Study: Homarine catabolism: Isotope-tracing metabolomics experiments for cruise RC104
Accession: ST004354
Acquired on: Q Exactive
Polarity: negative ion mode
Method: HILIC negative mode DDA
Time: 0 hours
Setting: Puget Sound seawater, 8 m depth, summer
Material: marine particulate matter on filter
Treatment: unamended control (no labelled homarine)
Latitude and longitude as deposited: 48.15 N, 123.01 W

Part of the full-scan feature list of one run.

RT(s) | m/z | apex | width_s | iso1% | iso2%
459 | 105.988 | 3.7e4 | 79 | - | -
459 | 114.900 | 2.4e4 | 66 | - | -
459 | 61.036 | 1.7e4 | 11 | - | -
459 | 136.862 | 1.5e4 | 24 | - | -
461 | 157.015 | 8.0e4 | 140 | - | -
461 | 141.000 | 6.5e4 | 15 | - | -
461 | 123.901 | 6.0e4 | 77 | - | -
461 | 156.942 | 4.4e4 | 101 | - | -
462 | 212.019 | 3.1e4 | 8 | - | -
462 | 161.045 | 1.9e4 | 40 | - | -
463 | 103.998 | 2.4e4 | 43 | - | -
464 | 100.003 | 1.2e4 | 15 | - | -
465 | 121.028 | 3.0e4 | 45 | - | -
465 | 134.865 | 1.8e4 | 42 | - | -
465 | 102.987 | 1.5e4 | 35 | - | -
465 | 211.787 | 1.4e4 | 26 | - | -
465 | 116.034 | 1.2e4 | 24 | - | -
467 | 133.051 | 4.7e4 | 8 | - | -
467 | 212.874 | 4.7e4 | 20 | - | -
467 | 211.279 | 4.4e4 | 30 | - | -
467 | 131.035 | 4.3e4 | 14 | - | -
467 | 186.078 | 3.2e4 | 8 | - | -
467 | 160.061 | 1.9e4 | 25 | - | -
467 | 90.008 | 1.9e4 | 13 | - | -
467 | 189.077 | 1.7e4 | 12 | - | -
467 | 212.123 | 1.5e4 | 15 | - | -
468 | 159.029 | 7.4e4 | 17 | - | -
468 | 238.127 | 2.0e4 | 8 | - | -
470 | 146.972 | 1.3e4 | 15 | - | -
470 | 155.999 | 1.2e4 | 19 | - | -
471 | 129.018 | 1.1e4 | 18 | - | -
472 | 178.071 | 7.3e4 | 16 | - | -
472 | 133.984 | 1.9e4 | 23 | - | -
472 | 74.023 | 1.6e4 | 53 | - | -
472 | 76.987 | 1.3e4 | 8 | - | -
472 | 138.030 | 1.3e4 | 11 | - | -
474 | 116.070 | 7.8e4 | 16 | - | -
474 | 61.017 | 7.4e4 | 10 | - | -
474 | 150.016 | 1.6e4 | 21 | - | -
474 | 143.914 | 1.5e4 | 33 | - | -
